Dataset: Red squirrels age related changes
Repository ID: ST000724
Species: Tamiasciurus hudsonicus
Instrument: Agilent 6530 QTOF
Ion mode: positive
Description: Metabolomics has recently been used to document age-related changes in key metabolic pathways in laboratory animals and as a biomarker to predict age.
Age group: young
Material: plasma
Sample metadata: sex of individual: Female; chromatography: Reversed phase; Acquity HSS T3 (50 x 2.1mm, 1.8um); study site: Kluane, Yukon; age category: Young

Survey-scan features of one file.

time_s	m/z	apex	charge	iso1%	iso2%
110	176.048	3.5e3	-	-	-
111	443.129	1.2e4	1	22	-
111	276.144	3.9e3	1	27	-
112	216.123	1.0e4	1	13	-
112	552.182	3.9e3	1	34	-
112	152.057	1.6e4	-	-	-
112	422.114	3.1e3	-	-	-
113	220.068	2.8e3	-	-	-
113	294.155	1.4e4	1	16	-
115	162.058	1.7e4	1	10	-
115	211.087	7.2e3	-	-	-
115	162.107	4.7e3	-	-	-
115	164.072	3.1e3	-	-	-
115	186.058	7.9e3	1	15	-
116	330.148	2.8e3	-	-	-
117	326.087	5.4e3	1	22	-
117	141.053	3.7e3	-	-	-
119	203.053	6.8e3	-	-	-
120	202.051	7.2e3	-	-	-
120	180.068	3.9e3	-	-	-
120	181.093	3.1e3	-	-	-
121	279.101	7.9e3	-	-	-
122	318.191	7.4e3	-	-	-
123	212.092	7.6e3	1	18	-
123	230.137	5.4e3	-	-	-
124	174.112	1.2e4	1	18	-
124	220.100	4.5e3	-	-	-
125	201.075	3.0e3	-	-	-
127	141.959	1.5e4	-	-	-
127	166.049	4.2e3	-	-	-
127	189.106	3.1e3	-	-	-
127	293.243	4.9e3	1	16	-
128	162.112	3.7e3	-	-	-
128	247.129	1.4e4	1	19	4
129	169.048	1.3e4	-	-	-
129	252.123	6.9e3	-	-	-
130	139.038	6.4e3	-	-	-
131	187.047	3.6e3	-	-	-
132	145.062	3.0e3	-	-	-
133	137.051	3.7e3	-	-	-
133	166.050	7.0e3	-	-	-
134	94.065	5.5e3	-	-	-
134	231.075	5.3e3	-	-	-
134	136.075	5.2e3	-	-	-
134	163.086	4.3e3	-	-	-
135	191.047	5.5e3	-	-	-
135	279.099	2.9e3	-	-	-
135	232.065	2.9e3	-	-	-
135	289.090	3.9e3	-	-	-
136	296.114	3.2e3	-	-	-
136	185.042	3.1e3	-	-	-
137	137.047	3.1e3	-	-	-
137	141.052	6.8e3	-	-	-
137	169.062	6.7e3	-	-	-
137	115.039	4.3e3	-	-	-
138	191.044	8.1e3	-	-	-
138	101.060	6.1e3	-	-	-
138	164.073	5.4e3	-	-	-
138	161.565	8.9e3	2	22	-
138	82.990	3.7e3	-	-	-
139	161.019	3.4e3	-	-	-
139	245.149	3.3e3	-	-	-
139	278.132	3.1e3	-	-	-
139	153.065	1.2e4	-	-	-
139	367.150	5.1e3	1	26	-
140	151.096	3.8e3	-	-	-
140	166.076	2.8e3	-	-	-
140	215.089	8.4e3	-	-	-
143	434.190	3.7e3	-	-	-
145	311.125	1.0e4	1	20	-
145	125.059	5.4e3	-	-	-
145	182.985	4.2e3	-	-	-
145	172.977	6.0e3	-	-	-
146	125.986	1.3e4	-	-	-
146	279.101	7.1e3	-	-	-
146	183.064	3.1e3	-	-	-
146	146.081	5.2e3	-	-	-
146	84.960	4.5e3	-	-	-
147	168.063	5.3e3	-	-	-
149	84.930	3.9e3	-	-	-
150	246.989	7.3e3	-	-	-
150	210.016	3.3e3	-	-	-
151	390.090	5.4e3	-	-	-
151	291.037	3.3e3	-	-	-
151	151.027	3.3e3	-	-	-
151	204.007	2.8e3	-	-	-
152	150.029	4.8e3	-	-	-
153	103.023	1.0e4	-	-	-
153	247.093	7.3e3	1	14	-
153	169.057	2.9e3	-	-	-
153	100.081	6.1e3	-	-	-
153	132.023	2.9e3	-	-	-
154	534.168	5.0e3	1	33	-
154	267.097	4.8e3	-	-	-
154	148.044	4.3e3	-	-	-
154	331.131	1.4e4	1	22	-
155	521.135	3.7e3	-	-	-
155	107.017	3.2e3	-	-	-
155	298.079	8.4e3	-	-	-
155	217.083	2.8e3	-	-	-
